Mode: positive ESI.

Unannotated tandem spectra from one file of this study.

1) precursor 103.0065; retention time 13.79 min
```
#1 (83.9163, 34)
#2 (86.0965, 41)
#3 (88.9911, 999)
#4 (90.0598, 68)
```

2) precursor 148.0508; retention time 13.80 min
```
#1 (98.9754, 999)
#2 (102.0090, 17)
#3 (116.9861, 920)
#4 (119.0190, 32)
#5 (120.0196, 123)
#6 (121.0166, 34)
#7 (131.0017, 53)
#8 (134.0350, 14)
#9 (134.9966, 565)
#10 (137.0296, 11)
#11 (138.0302, 56)
#12 (139.0273, 13)
#13 (140.0019, 33)
```

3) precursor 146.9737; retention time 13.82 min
```
#1 (82.9978, 17)
#2 (101.0085, 381)
#3 (104.9635, 49)
#4 (115.0243, 93)
#5 (119.0191, 999)
#6 (120.0196, 11)
#7 (122.9739, 13)
#8 (132.9584, 96)
#9 (133.0347, 616)
#10 (134.0355, 19)
#11 (137.0297, 230)
#12 (142.0352, 34)
```

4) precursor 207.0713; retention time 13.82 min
```
#1 (90.9477, 37)
#2 (101.0085, 126)
#3 (119.0191, 999)
#4 (132.9583, 239)
#5 (133.0347, 102)
#6 (137.0296, 369)
#7 (142.0350, 39)
#8 (146.9740, 17)
#9 (150.9689, 371)
#10 (151.0452, 40)
#11 (161.0296, 48)
#12 (164.9846, 28)
#13 (179.0401, 60)
#14 (192.9796, 18)
```

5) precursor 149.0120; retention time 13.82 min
```
#1 (98.9754, 999)
#2 (116.9861, 335)
#3 (134.9965, 62)
```

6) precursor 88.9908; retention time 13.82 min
```
#1 (88.9911, 999)
#2 (89.0601, 136)
```

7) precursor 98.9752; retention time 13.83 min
```
#1 (83.6594, 44)
#2 (85.8211, 44)
#3 (87.1513, 47)
#4 (87.5648, 48)
#5 (89.0856, 41)
#6 (95.1422, 65)
#7 (98.9754, 999)
```

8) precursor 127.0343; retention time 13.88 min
```
#1 (80.9928, 21)
#2 (81.0699, 24)
#3 (95.0084, 22)
#4 (97.0077, 53)
#5 (99.0033, 242)
#6 (109.0285, 29)
#7 (111.0233, 57)
#8 (112.9659, 36)
#9 (113.0190, 999)
#10 (125.0389, 18)
#11 (127.0346, 435)
```

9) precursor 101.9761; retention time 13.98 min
```
#1 (85.0285, 416)
#2 (87.0680, 434)
#3 (87.9607, 999)
#4 (89.9400, 765)
```

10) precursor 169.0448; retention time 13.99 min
```
#1 (104.9634, 26)
#2 (122.9738, 12)
#3 (136.9893, 14)
#4 (137.0189, 121)
#5 (155.0294, 999)
#6 (169.0450, 29)
```

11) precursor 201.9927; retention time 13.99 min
```
#1 (76.1082, 685)
#2 (100.9035, 681)
#3 (120.0428, 821)
#4 (149.0117, 743)
#5 (163.9767, 999)
#6 (183.1009, 761)
#7 (187.9777, 911)
#8 (197.9182, 798)
```

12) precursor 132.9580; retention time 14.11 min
```
#1 (90.9477, 153)
#2 (96.9047, 34)
#3 (100.9715, 44)
#4 (101.0086, 68)
#5 (105.0703, 39)
#6 (105.9230, 38)
#7 (115.0149, 89)
#8 (118.9823, 52)
#9 (119.0191, 999)
```

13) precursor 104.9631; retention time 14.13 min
```
#1 (90.9476, 999)
#2 (104.9633, 196)
```

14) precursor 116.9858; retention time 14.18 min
```
#1 (98.9754, 999)
#2 (116.9860, 590)
```

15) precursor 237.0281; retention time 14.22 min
```
#1 (98.9754, 912)
#2 (116.9860, 999)
#3 (131.0019, 10)
#4 (134.9966, 796)
#5 (140.0018, 32)
#6 (149.0119, 12)
#7 (153.0071, 171)
#8 (158.0127, 42)
#9 (181.0289, 18)
```

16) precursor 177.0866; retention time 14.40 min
```
#1 (98.9753, 999)
#2 (102.0549, 25)
#3 (116.9859, 700)
#4 (134.9964, 249)
#5 (139.0181, 18)
#6 (140.0017, 31)
#7 (153.0069, 38)
#8 (158.0123, 17)
#9 (163.0180, 21)
```

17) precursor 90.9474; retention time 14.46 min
```
#1 (76.9528, 49)
#2 (90.9476, 999)
```

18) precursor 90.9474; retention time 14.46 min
```
#1 (76.9528, 49)
#2 (90.9476, 999)
```

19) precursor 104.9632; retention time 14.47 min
```
#1 (84.9589, 90)
#2 (90.9476, 999)
#3 (95.0492, 113)
```

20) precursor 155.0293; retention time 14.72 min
```
#1 (98.9753, 83)
#2 (100.9714, 74)
#3 (100.9796, 95)
#4 (104.9635, 57)
#5 (116.9860, 113)
#6 (118.9820, 68)
#7 (118.9903, 89)
#8 (134.9967, 60)
#9 (136.9542, 215)
#10 (136.9926, 71)
#11 (137.0014, 20)
#12 (137.0192, 119)
#13 (140.9610, 24)
#14 (155.0296, 999)
```

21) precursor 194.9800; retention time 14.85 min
```
#1 (98.9755, 999)
#2 (116.9861, 693)
#3 (134.9587, 18)
#4 (134.9966, 276)
#5 (140.0021, 25)
#6 (152.9694, 61)
#7 (153.0072, 30)
#8 (158.0126, 18)
```

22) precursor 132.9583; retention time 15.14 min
```
#1 (90.9478, 98)
#2 (101.0086, 77)
#3 (105.0700, 296)
#4 (115.0149, 320)
#5 (119.0192, 999)
```

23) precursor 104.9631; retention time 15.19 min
```
#1 (90.9476, 999)
#2 (93.9729, 155)
#3 (95.0490, 190)
```

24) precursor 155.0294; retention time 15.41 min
```
#1 (95.9517, 46)
#2 (98.9754, 100)
#3 (100.9715, 180)
#4 (100.9796, 52)
#5 (104.9635, 26)
#6 (116.9861, 107)
#7 (118.9821, 173)
#8 (118.9904, 65)
#9 (134.9964, 44)
#10 (136.9542, 300)
#11 (136.9925, 132)
#12 (137.0007, 40)
#13 (137.0192, 118)
#14 (155.0296, 999)
```

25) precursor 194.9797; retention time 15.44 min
```
#1 (98.9754, 999)
#2 (116.9860, 802)
#3 (134.9965, 393)
#4 (140.0019, 17)
#5 (152.9694, 11)
#6 (153.0071, 51)
#7 (158.0125, 17)
```

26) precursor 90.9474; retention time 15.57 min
```
#1 (81.6994, 62)
#2 (90.9476, 999)
```

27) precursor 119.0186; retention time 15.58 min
```
#1 (90.9047, 37)
#2 (91.0542, 41)
#3 (99.0032, 33)
#4 (100.9715, 84)
#5 (100.9987, 38)
#6 (101.0083, 56)
#7 (102.0549, 841)
#8 (119.0188, 999)
```

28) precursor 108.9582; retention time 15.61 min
```
#1 (81.0335, 31)
#2 (86.0971, 20)
#3 (90.9478, 999)
#4 (108.9584, 143)
```

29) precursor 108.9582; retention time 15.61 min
```
#1 (81.0335, 31)
#2 (86.0971, 20)
#3 (90.9478, 999)
#4 (108.9584, 143)
```

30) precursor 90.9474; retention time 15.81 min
```
#1 (77.1946, 57)
#2 (78.5083, 62)
#3 (85.3357, 58)
#4 (85.5335, 58)
#5 (90.9476, 999)
```

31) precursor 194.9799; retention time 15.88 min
```
#1 (98.9754, 999)
#2 (116.9860, 601)
#3 (134.9587, 17)
#4 (134.9965, 231)
#5 (140.0019, 24)
#6 (152.9693, 44)
#7 (153.0071, 22)
#8 (158.0126, 20)
#9 (158.9967, 84)
#10 (176.9693, 22)
#11 (177.0072, 410)
#12 (194.9802, 39)
```

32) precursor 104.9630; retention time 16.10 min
```
#1 (81.0012, 185)
#2 (90.9476, 999)
#3 (95.0490, 221)
#4 (104.9635, 278)
```

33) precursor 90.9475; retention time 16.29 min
```
#1 (81.7695, 63)
#2 (85.3520, 68)
#3 (86.5564, 63)
#4 (90.9477, 999)
```

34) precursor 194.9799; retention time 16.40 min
```
#1 (98.9754, 999)
#2 (116.9860, 700)
#3 (134.9587, 16)
#4 (134.9965, 278)
#5 (140.0019, 27)
#6 (152.9693, 51)
#7 (153.0071, 29)
#8 (158.0126, 16)
#9 (158.9966, 85)
#10 (176.9693, 24)
#11 (177.0072, 435)
#12 (194.9801, 43)
```

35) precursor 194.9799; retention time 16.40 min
```
#1 (98.9754, 999)
#2 (116.9860, 700)
#3 (134.9587, 16)
#4 (134.9965, 278)
#5 (140.0019, 27)
#6 (152.9693, 51)
#7 (153.0071, 29)
#8 (158.0126, 16)
#9 (158.9966, 85)
#10 (176.9693, 24)
#11 (177.0072, 435)
#12 (194.9801, 43)
```

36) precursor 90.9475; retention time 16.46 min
```
#1 (77.0376, 61)
#2 (90.9477, 999)
```

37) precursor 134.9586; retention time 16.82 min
```
#1 (98.9754, 999)
#2 (116.9860, 654)
```

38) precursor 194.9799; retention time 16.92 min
```
#1 (98.9754, 999)
#2 (116.9860, 619)
#3 (134.9585, 12)
#4 (134.9965, 237)
#5 (140.0020, 29)
#6 (152.9692, 50)
#7 (153.0070, 24)
#8 (158.0126, 18)
#9 (158.9966, 92)
#10 (176.9694, 24)
#11 (177.0071, 434)
#12 (194.9800, 33)
```

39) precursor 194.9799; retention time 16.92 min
```
#1 (98.9754, 999)
#2 (116.9860, 619)
#3 (134.9585, 12)
#4 (134.9965, 237)
#5 (140.0020, 29)
#6 (152.9692, 50)
#7 (153.0070, 24)
#8 (158.0126, 18)
#9 (158.9966, 92)
#10 (176.9694, 24)
#11 (177.0071, 434)
#12 (194.9800, 33)
```
